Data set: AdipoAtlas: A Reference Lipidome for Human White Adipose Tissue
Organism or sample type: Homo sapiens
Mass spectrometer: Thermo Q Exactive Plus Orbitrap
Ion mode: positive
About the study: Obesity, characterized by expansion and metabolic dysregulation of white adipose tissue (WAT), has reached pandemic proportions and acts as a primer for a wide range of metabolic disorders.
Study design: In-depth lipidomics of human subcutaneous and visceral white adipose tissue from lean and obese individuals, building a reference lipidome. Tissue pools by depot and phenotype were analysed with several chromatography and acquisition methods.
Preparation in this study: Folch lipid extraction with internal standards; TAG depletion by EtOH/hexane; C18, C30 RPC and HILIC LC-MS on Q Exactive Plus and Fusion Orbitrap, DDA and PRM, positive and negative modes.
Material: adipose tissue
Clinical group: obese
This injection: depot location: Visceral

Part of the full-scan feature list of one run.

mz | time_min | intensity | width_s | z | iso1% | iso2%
113.060 | 0.03 | 1.2e6 | 3 | - | - | -
214.070 | 0.04 | 1.8e6 | 2 | - | - | -
198.185 | 0.07 | 5.9e6 | 4 | - | - | -
100.076 | 0.07 | 2.6e6 | 3 | - | - | -
214.094 | 0.07 | 1.6e6 | 6 | - | - | -
143.107 | 0.07 | 1.6e6 | 8 | - | - | -
111.044 | 0.07 | 1.3e6 | 5 | - | - | -
127.087 | 0.07 | 1.0e6 | 3 | - | - | -
159.076 | 0.07 | 1.0e6 | 4 | - | - | -
215.087 | 0.07 | 9.0e5 | 15 | - | - | -
225.043 | 0.08 | 4.2e6 | 8 | - | - | -
160.023 | 0.08 | 2.1e6 | 4 | - | - | -
113.060 | 0.08 | 1.9e6 | 15 | - | - | -
125.096 | 0.08 | 1.7e6 | 4 | - | - | -
127.039 | 0.08 | 1.4e6 | 6 | - | - | -
113.024 | 0.08 | 1.3e6 | 11 | - | - | -
101.024 | 0.08 | 1.3e6 | 9 | - | - | -
119.086 | 0.08 | 1.2e6 | 8 | - | - | -
115.039 | 0.08 | 1.2e6 | 11 | - | - | -
115.076 | 0.08 | 1.1e6 | 5 | 1 | 7 | -
111.081 | 0.08 | 1.1e6 | 8 | - | - | -
125.060 | 0.08 | 1.1e6 | 6 | 1 | 10 | -
101.060 | 0.08 | 9.5e5 | 10 | - | - | -
129.055 | 0.08 | 9.5e5 | 13 | - | - | -
121.065 | 0.08 | 8.3e5 | 10 | 1 | 15 | -
125.023 | 0.08 | 8.3e5 | 5 | - | - | -
129.128 | 0.08 | 7.7e5 | 11 | - | - | -
214.070 | 0.09 | 2.0e6 | 5 | 1 | 13 | -
208.043 | 0.10 | 6.4e5 | 6 | - | - | -
129.091 | 0.11 | 1.8e6 | 4 | - | - | -
129.091 | 0.16 | 1.3e6 | 2 | - | - | -
119.086 | 0.18 | 9.1e5 | 3 | - | - | -
124.087 | 0.20 | 4.5e6 | 3 | - | - | -
123.079 | 0.20 | 1.1e6 | 4 | - | - | -
129.091 | 0.22 | 2.0e6 | 11 | - | - | -
143.107 | 0.22 | 1.7e6 | 7 | - | - | -
109.029 | 0.22 | 1.5e6 | 15 | - | - | -
101.024 | 0.22 | 9.9e5 | 10 | - | - | -
115.076 | 0.22 | 8.7e5 | 13 | - | - | -
208.043 | 0.22 | 7.5e5 | 6 | - | - | -
170.027 | 0.23 | 1.8e6 | 5 | 1 | 10 | 4
127.039 | 0.23 | 1.1e6 | 7 | - | - | -
139.075 | 0.23 | 9.7e5 | 7 | - | - | -
125.024 | 0.23 | 8.0e5 | 4 | - | - | -
121.065 | 0.23 | 7.9e5 | 10 | - | - | -
198.185 | 0.24 | 5.4e6 | 7 | - | - | -
225.043 | 0.24 | 4.3e6 | 10 | 1 | 5 | 10
297.082 | 0.24 | 3.0e6 | 28 | - | - | -
100.076 | 0.24 | 2.2e6 | 6 | - | - | -
215.089 | 0.24 | 1.7e6 | 7 | - | - | -
214.095 | 0.24 | 1.6e6 | 6 | - | - | -
125.096 | 0.24 | 1.5e6 | 9 | 1 | 10 | -
119.086 | 0.24 | 1.3e6 | 6 | 1 | 10 | -
109.102 | 0.24 | 1.2e6 | 7 | - | - | -
111.044 | 0.24 | 1.2e6 | 8 | - | - | -
127.076 | 0.24 | 1.1e6 | 15 | - | - | -
214.096 | 0.25 | 1.5e6 | 2 | - | - | -
170.027 | 0.28 | 1.4e6 | 5 | - | - | -
215.089 | 0.29 | 1.8e6 | 16 | - | - | -
214.083 | 0.29 | 7.1e5 | 3 | - | - | -
113.024 | 0.34 | 8.3e5 | 3 | - | - | -
111.044 | 0.34 | 7.0e5 | 3 | - | - | -
123.079 | 0.35 | 2.6e6 | 3 | - | - | -
214.095 | 0.35 | 1.7e6 | 7 | - | - | -
170.027 | 0.35 | 1.6e6 | 3 | - | - | -
119.086 | 0.35 | 9.8e5 | 5 | - | - | -
115.076 | 0.35 | 7.1e5 | 8 | - | - | -
113.060 | 0.36 | 1.1e6 | 5 | - | - | -
115.039 | 0.37 | 8.0e5 | 8 | - | - | -
109.029 | 0.38 | 1.0e6 | 9 | - | - | -
111.044 | 0.38 | 8.9e5 | 8 | - | - | -
127.076 | 0.38 | 8.5e5 | 7 | - | - | -
113.024 | 0.38 | 8.5e5 | 8 | - | - | -
139.075 | 0.38 | 7.7e5 | 4 | - | - | -
160.023 | 0.39 | 1.8e6 | 7 | - | - | -
119.086 | 0.39 | 1.1e6 | 7 | - | - | -
127.039 | 0.39 | 8.3e5 | 6 | - | - | -
123.079 | 0.43 | 2.7e6 | 3 | - | - | -
124.087 | 0.43 | 1.7e6 | 3 | - | - | -
170.027 | 0.43 | 1.3e6 | 4 | - | - | -
155.070 | 0.43 | 8.0e5 | 8 | - | - | -
208.043 | 0.43 | 6.6e5 | 5 | 1 | 10 | -
160.023 | 0.48 | 1.0e6 | 5 | - | - | -
111.081 | 0.48 | 7.2e5 | 5 | - | - | -
105.954 | 0.50 | 3.0e6 | 3 | - | - | -
121.966 | 0.50 | 3.0e6 | 3 | - | - | -
212.165 | 0.50 | 2.2e6 | 2 | - | - | -
123.965 | 0.50 | 1.5e6 | 3 | - | - | -
194.154 | 0.50 | 1.3e6 | 3 | - | - | -
192.124 | 0.50 | 1.1e6 | 2 | - | - | -
118.123 | 0.50 | 1.0e6 | 3 | - | - | -
104.107 | 0.50 | 1.0e6 | 2 | - | - | -
182.165 | 0.50 | 6.4e6 | 2 | - | - | -
158.154 | 0.50 | 6.3e6 | 2 | - | - | -
213.160 | 0.50 | 6.0e6 | 2 | - | - | -
225.196 | 0.50 | 6.0e6 | 2 | - | - | -
196.181 | 0.50 | 5.9e6 | 2 | - | - | -
173.129 | 0.50 | 5.7e6 | 2 | - | - | -
277.202 | 0.50 | 5.6e6 | 2 | - | - | -
170.129 | 0.50 | 5.5e6 | 2 | - | - | -
129.139 | 0.50 | 5.5e6 | 2 | - | - | -
212.176 | 0.50 | 5.4e6 | 3 | - | - | -
261.171 | 0.50 | 5.3e6 | 2 | - | - | -
264.207 | 0.50 | 5.1e6 | 2 | - | - | -
126.092 | 0.50 | 5.0e6 | 2 | - | - | -
159.113 | 0.50 | 4.8e6 | 2 | - | - | -
110.097 | 0.50 | 4.7e6 | 3 | - | - | -
227.175 | 0.50 | 4.7e6 | 3 | - | - | -
254.186 | 0.50 | 4.7e6 | 2 | - | - | -
275.187 | 0.50 | 4.5e6 | 2 | - | - | -
201.160 | 0.50 | 4.4e6 | 2 | - | - | -
278.223 | 0.50 | 4.3e6 | 2 | - | - | -
236.212 | 0.50 | 4.3e6 | 2 | - | - | -
115.087 | 0.50 | 4.2e6 | 2 | - | - | -
143.154 | 0.50 | 4.2e6 | 2 | - | - | -
268.202 | 0.50 | 4.1e6 | 2 | - | - | -
247.192 | 0.50 | 4.1e6 | 2 | - | - | -
209.201 | 0.50 | 4.1e6 | 2 | - | - | -
140.107 | 0.50 | 4.1e6 | 2 | - | - | -
199.181 | 0.50 | 4.1e6 | 2 | - | - | -
251.212 | 0.50 | 4.0e6 | 2 | - | - | -
158.118 | 0.50 | 3.9e6 | 2 | - | - | -
291.218 | 0.50 | 3.8e6 | 2 | - | - | -
151.098 | 0.50 | 3.7e6 | 2 | - | - | -
245.176 | 0.50 | 3.6e6 | 2 | - | - | -
138.128 | 0.50 | 3.6e6 | 2 | - | - | -
232.156 | 0.50 | 3.5e6 | 2 | - | - | -
132.102 | 0.50 | 3.4e6 | 2 | - | - | -
289.202 | 0.50 | 3.4e6 | 2 | - | - | -
307.213 | 0.50 | 3.3e6 | 2 | - | - | -
170.118 | 0.50 | 3.3e6 | 3 | - | - | -
213.196 | 0.50 | 3.3e6 | 2 | - | - | -
189.114 | 0.50 | 3.2e6 | 2 | - | - | -
250.228 | 0.50 | 3.2e6 | 2 | - | - | -
290.223 | 0.50 | 3.2e6 | 2 | - | - | -
303.218 | 0.50 | 3.1e6 | 2 | - | - | -
169.097 | 0.50 | 3.1e6 | 2 | - | - | -
144.102 | 0.50 | 3.1e6 | 2 | - | - | -
219.124 | 0.50 | 3.1e6 | 2 | - | - | -
288.182 | 0.50 | 3.1e6 | 2 | - | - | -
184.206 | 0.50 | 3.1e6 | 2 | - | - | -
131.118 | 0.50 | 3.1e6 | 2 | - | - | -
248.212 | 0.50 | 3.1e6 | 2 | - | - | -
304.213 | 0.50 | 3.0e6 | 2 | - | - | -
220.156 | 0.50 | 2.9e6 | 2 | - | - | -
302.198 | 0.50 | 2.9e6 | 2 | - | - | -
291.182 | 0.50 | 2.9e6 | 2 | - | - | -
101.071 | 0.50 | 2.8e6 | 2 | - | - | -
246.171 | 0.50 | 2.8e6 | 2 | - | - | -
305.234 | 0.50 | 2.8e6 | 2 | - | - | -
196.170 | 0.50 | 2.8e6 | 2 | - | - | -
223.217 | 0.50 | 2.8e6 | 2 | - | - | -
184.108 | 0.50 | 2.8e6 | 2 | - | - | -
262.166 | 0.50 | 2.8e6 | 2 | - | - | -
157.170 | 0.50 | 2.8e6 | 2 | - | - | -
261.207 | 0.50 | 2.8e6 | 2 | - | - | -
100.113 | 0.50 | 2.8e6 | 2 | - | - | -
118.087 | 0.50 | 2.8e6 | 2 | - | - | -
281.197 | 0.50 | 2.7e6 | 2 | - | - | -
195.124 | 0.50 | 2.7e6 | 2 | - | - | -
306.254 | 0.50 | 2.7e6 | 2 | - | - | -
238.228 | 0.50 | 2.7e6 | 2 | - | - | -
142.098 | 0.50 | 2.7e6 | 3 | - | - | -
232.181 | 0.50 | 2.6e6 | 2 | - | - | -
321.229 | 0.50 | 2.6e6 | 2 | - | - | -
317.234 | 0.50 | 2.6e6 | 2 | - | - | -
184.133 | 0.50 | 2.6e6 | 3 | - | - | -
265.227 | 0.50 | 2.5e6 | 2 | - | - | -
290.197 | 0.50 | 2.5e6 | 2 | - | - | -
319.213 | 0.50 | 2.5e6 | 2 | - | - | -
259.156 | 0.50 | 2.5e6 | 2 | - | - | -
218.140 | 0.50 | 2.4e6 | 2 | - | - | -
273.171 | 0.50 | 2.4e6 | 2 | - | - | -
140.082 | 0.50 | 2.4e6 | 3 | - | - | -
248.151 | 0.50 | 2.4e6 | 2 | - | - | -
126.128 | 0.50 | 2.3e6 | 2 | - | - | -
332.245 | 0.50 | 2.3e6 | 2 | - | - | -
308.233 | 0.50 | 2.3e6 | 2 | - | - | -
263.223 | 0.50 | 2.3e6 | 2 | - | - | -
274.166 | 0.50 | 2.3e6 | 2 | - | - | -
246.197 | 0.50 | 2.3e6 | 2 | - | - | -
160.133 | 0.50 | 2.2e6 | 2 | - | - | -
175.098 | 0.50 | 2.2e6 | 3 | - | - | -
221.201 | 0.50 | 2.2e6 | 2 | - | - | -
319.249 | 0.50 | 2.2e6 | 2 | - | - | -
229.191 | 0.50 | 2.2e6 | 2 | - | - | -
318.229 | 0.50 | 2.2e6 | 2 | - | - | -
138.091 | 0.50 | 2.2e6 | 2 | - | - | -
330.229 | 0.50 | 2.2e6 | 2 | - | - | -
277.166 | 0.50 | 2.2e6 | 2 | - | - | -
204.124 | 0.50 | 2.1e6 | 2 | - | - | -
258.171 | 0.50 | 2.1e6 | 2 | - | - | -
253.202 | 0.50 | 2.1e6 | 2 | - | - | -
316.213 | 0.50 | 2.1e6 | 2 | - | - | -
292.213 | 0.50 | 2.1e6 | 2 | - | - | -
206.140 | 0.50 | 2.1e6 | 2 | - | - | -
268.238 | 0.50 | 2.0e6 | 2 | - | - | -
228.196 | 0.50 | 2.0e6 | 2 | - | - | -
130.086 | 0.50 | 2.0e6 | 2 | - | - | -
264.182 | 0.50 | 2.0e6 | 2 | - | - | -
